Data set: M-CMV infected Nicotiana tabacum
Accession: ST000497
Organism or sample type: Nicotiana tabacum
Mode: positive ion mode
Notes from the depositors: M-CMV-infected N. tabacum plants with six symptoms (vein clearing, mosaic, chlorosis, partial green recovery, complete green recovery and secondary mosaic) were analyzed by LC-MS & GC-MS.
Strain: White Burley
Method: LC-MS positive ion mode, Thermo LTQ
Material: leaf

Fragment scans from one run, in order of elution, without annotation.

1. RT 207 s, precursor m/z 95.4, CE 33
m/e | Relative
93.8 | 41
95.8 | 999

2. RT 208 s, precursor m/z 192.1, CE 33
m/e | Relative
174.9 | 999

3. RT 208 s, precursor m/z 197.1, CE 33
m/e | Relative
107.0 | 26
133.0 | 18
135.1 | 511
160.9 | 109
163.9 | 241
164.9 | 22
179.1 | 999
181.7 | 11

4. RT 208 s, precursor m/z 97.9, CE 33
m/e | Relative
96.8 | 999
97.9 | 884

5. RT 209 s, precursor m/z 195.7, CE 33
m/e | Relative
163.0 | 119
164.0 | 999
177.0 | 33
178.0 | 44
179.0 | 24
181.7 | 42

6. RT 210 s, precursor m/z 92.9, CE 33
m/e | Relative
60.9 | 12
73.4 | 18
92.8 | 999

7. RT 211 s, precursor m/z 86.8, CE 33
m/e | Relative
85.9 | 999
86.8 | 899

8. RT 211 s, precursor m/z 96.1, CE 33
m/e | Relative
95.0 | 999
95.9 | 938

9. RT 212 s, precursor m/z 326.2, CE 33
m/e | Relative
145.0 | 31
146.8 | 12
162.9 | 132
191.1 | 176
192.1 | 15
272.9 | 31
293.2 | 12
307.5 | 38
308.4 | 255
309.1 | 999

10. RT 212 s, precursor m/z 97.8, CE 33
m/e | Relative
54.9 | 12
68.9 | 13
97.9 | 999

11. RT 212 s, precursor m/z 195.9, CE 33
m/e | Relative
162.9 | 117
163.8 | 999
177.1 | 30
178.1 | 33
179.1 | 17
181.7 | 47

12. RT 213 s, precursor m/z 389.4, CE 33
m/e | Relative
312.6 | 105
313.4 | 999
314.4 | 293
325.3 | 429
326.2 | 235
343.4 | 164
344.4 | 79
370.6 | 92
371.4 | 770
372.4 | 423

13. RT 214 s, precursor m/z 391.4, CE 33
m/e | Relative
313.4 | 374
314.3 | 722
315.4 | 121
325.5 | 76
326.3 | 395
327.4 | 103
344.3 | 172
345.2 | 45
372.3 | 999
373.3 | 225

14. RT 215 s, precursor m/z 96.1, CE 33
m/e | Relative
68.0 | 13
95.9 | 999

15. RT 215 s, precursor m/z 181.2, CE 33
m/e | Relative
133.1 | 591
134.1 | 999
135.0 | 242
136.0 | 23
160.9 | 24
161.9 | 30

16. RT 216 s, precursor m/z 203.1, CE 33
m/e | Relative
66.9 | 13
158.9 | 999
160.1 | 68
166.9 | 10
170.0 | 18
184.7 | 264
185.5 | 25

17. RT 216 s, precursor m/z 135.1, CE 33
m/e | Relative
89.1 | 30
135.0 | 999

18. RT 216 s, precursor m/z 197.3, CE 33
m/e | Relative
99.9 | 10
163.0 | 65
164.0 | 85
165.2 | 21
166.1 | 14
168.2 | 16
178.3 | 15
179.2 | 24
180.1 | 82
181.1 | 999

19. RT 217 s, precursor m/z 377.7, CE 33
m/e | Relative
287.4 | 194
315.4 | 220
333.3 | 349
342.3 | 347
343.5 | 229
344.4 | 270
345.2 | 314
358.4 | 490
359.2 | 999
360.2 | 576

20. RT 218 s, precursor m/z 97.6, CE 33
m/e | Relative
54.9 | 12
68.9 | 39
79.0 | 14
94.9 | 12
97.8 | 999

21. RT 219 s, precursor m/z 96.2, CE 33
m/e | Relative
95.0 | 883
95.9 | 999

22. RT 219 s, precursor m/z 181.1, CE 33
m/e | Relative
131.9 | 38
132.9 | 584
134.0 | 999
135.0 | 229
136.0 | 13
160.8 | 22
161.9 | 34
163.0 | 46

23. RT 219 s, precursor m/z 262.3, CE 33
m/e | Relative
102.0 | 14
200.2 | 999
201.3 | 110
244.2 | 115
245.2 | 18

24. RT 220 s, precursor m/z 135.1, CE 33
m/e | Relative
88.9 | 312
116.9 | 6
135.0 | 999

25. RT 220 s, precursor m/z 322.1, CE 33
m/e | Relative
305.2 | 999

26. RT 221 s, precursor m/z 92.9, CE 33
m/e | Relative
60.9 | 11
74.0 | 7
74.8 | 19
90.8 | 11
92.9 | 999

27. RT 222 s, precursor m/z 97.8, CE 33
m/e | Relative
55.0 | 10
69.0 | 32
69.9 | 9
95.0 | 5
97.9 | 999

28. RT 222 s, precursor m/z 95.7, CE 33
m/e | Relative
82.9 | 5
95.8 | 999

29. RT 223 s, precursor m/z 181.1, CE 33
m/e | Relative
132.1 | 48
133.1 | 658
134.1 | 999
135.1 | 291
136.1 | 32
148.8 | 21
161.0 | 19
162.1 | 41
163.1 | 75
164.1 | 12

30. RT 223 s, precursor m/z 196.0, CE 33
m/e | Relative
134.0 | 29
135.1 | 15
149.0 | 13
163.2 | 316
163.9 | 999
167.0 | 11
177.1 | 46
178.1 | 58
179.1 | 33
181.8 | 50

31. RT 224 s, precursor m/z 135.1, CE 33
m/e | Relative
89.0 | 749
107.0 | 13
117.1 | 10
135.0 | 999

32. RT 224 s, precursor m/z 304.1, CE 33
m/e | Relative
172.1 | 25
199.1 | 204
200.1 | 367
218.2 | 76
257.2 | 97
258.3 | 81
271.0 | 26
285.2 | 34
286.0 | 64
286.9 | 999

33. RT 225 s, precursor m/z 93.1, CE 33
m/e | Relative
60.8 | 41
63.9 | 8
74.0 | 16
92.9 | 999

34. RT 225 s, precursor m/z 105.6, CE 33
m/e | Relative
59.9 | 282
72.9 | 450
86.9 | 666
87.9 | 999
88.9 | 475

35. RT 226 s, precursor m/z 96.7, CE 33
m/e | Relative
69.0 | 7
96.9 | 999

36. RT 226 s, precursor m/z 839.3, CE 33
m/e | Relative
627.5 | 53
658.9 | 110
659.5 | 340
677.3 | 45
788.7 | 48
789.5 | 88
802.4 | 56
803.3 | 27
820.8 | 238
821.5 | 999

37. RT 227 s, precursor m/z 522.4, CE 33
m/e | Relative
192.2 | 165
193.2 | 64
227.2 | 49
328.2 | 105
329.2 | 999
330.3 | 218
331.2 | 71
503.5 | 207
504.4 | 452
505.6 | 225

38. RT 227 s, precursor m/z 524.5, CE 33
m/e | Relative
192.1 | 100
193.1 | 136
329.3 | 999
330.3 | 734
331.3 | 143
332.4 | 51
459.5 | 47
504.4 | 272
505.4 | 725
506.4 | 217

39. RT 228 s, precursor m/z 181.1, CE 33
m/e | Relative
131.9 | 41
133.0 | 574
134.0 | 999
135.0 | 251
136.0 | 19
149.0 | 23
160.8 | 17
162.0 | 48
162.9 | 119
164.0 | 19

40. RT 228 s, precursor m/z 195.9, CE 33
m/e | Relative
134.1 | 26
135.1 | 22
163.2 | 274
163.9 | 999
177.1 | 50
178.0 | 55
178.9 | 26
181.3 | 11
181.9 | 51

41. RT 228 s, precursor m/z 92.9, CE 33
m/e | Relative
73.9 | 29
86.1 | 13
93.1 | 999

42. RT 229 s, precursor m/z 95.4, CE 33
m/e | Relative
93.9 | 105
94.9 | 999

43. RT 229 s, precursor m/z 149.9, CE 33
m/e | Relative
121.9 | 38
123.0 | 24
130.1 | 31
131.1 | 158
132.0 | 151
133.1 | 21
148.1 | 13
150.0 | 999

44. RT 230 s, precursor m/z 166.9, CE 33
m/e | Relative
119.9 | 184
121.0 | 145
134.2 | 61
134.9 | 999
138.0 | 94
139.1 | 71
147.9 | 102
149.0 | 400
149.9 | 997
152.9 | 128

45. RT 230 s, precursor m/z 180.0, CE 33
m/e | Relative
132.0 | 55
133.0 | 163
134.0 | 96
135.0 | 15
151.1 | 20
161.0 | 36
163.1 | 999

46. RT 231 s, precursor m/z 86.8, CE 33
m/e | Relative
69.0 | 10
86.9 | 999

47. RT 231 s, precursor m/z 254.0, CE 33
m/e | Relative
149.0 | 35
235.5 | 13
237.0 | 999

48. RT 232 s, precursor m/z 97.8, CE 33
m/e | Relative
54.8 | 20
69.0 | 30
97.9 | 999

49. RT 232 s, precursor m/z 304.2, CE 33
m/e | Relative
111.0 | 18
166.2 | 252
191.3 | 28
199.0 | 187
271.0 | 14
285.2 | 56
286.8 | 999

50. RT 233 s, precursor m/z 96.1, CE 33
m/e | Relative
95.0 | 544
95.9 | 999

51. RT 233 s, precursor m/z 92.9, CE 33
m/e | Relative
60.9 | 24
75.0 | 12
91.0 | 6
92.9 | 999

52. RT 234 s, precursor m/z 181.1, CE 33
m/e | Relative
132.0 | 41
133.0 | 634
133.9 | 999
135.0 | 263
136.1 | 19
149.0 | 35
160.9 | 23
161.9 | 40
163.0 | 140
164.1 | 22

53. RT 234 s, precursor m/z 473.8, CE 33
m/e | Relative
311.2 | 371
328.2 | 999
412.3 | 532
427.3 | 673
454.4 | 369
455.5 | 545
456.4 | 340
457.4 | 604
458.4 | 598
464.4 | 387

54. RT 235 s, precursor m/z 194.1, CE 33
m/e | Relative
138.1 | 12
165.2 | 51
166.0 | 999
167.1 | 140

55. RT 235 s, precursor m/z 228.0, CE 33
m/e | Relative
209.2 | 17
211.0 | 999

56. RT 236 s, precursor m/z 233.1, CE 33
m/e | Relative
177.2 | 55
197.0 | 273
197.9 | 206
200.1 | 83
201.2 | 87
213.5 | 60
214.4 | 266
215.0 | 999
216.1 | 205
217.3 | 52

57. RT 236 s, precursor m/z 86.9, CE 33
m/e | Relative
69.0 | 7
69.9 | 1
86.8 | 999

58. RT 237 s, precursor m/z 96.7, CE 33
m/e | Relative
95.8 | 999
96.9 | 789

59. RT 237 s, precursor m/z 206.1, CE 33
m/e | Relative
170.1 | 17
171.1 | 19
187.1 | 52
189.0 | 999

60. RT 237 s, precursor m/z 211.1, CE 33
m/e | Relative
149.0 | 999
150.1 | 117
174.9 | 51
177.9 | 369
179.0 | 96
182.2 | 65
192.3 | 234
193.1 | 348
194.1 | 85
211.1 | 51
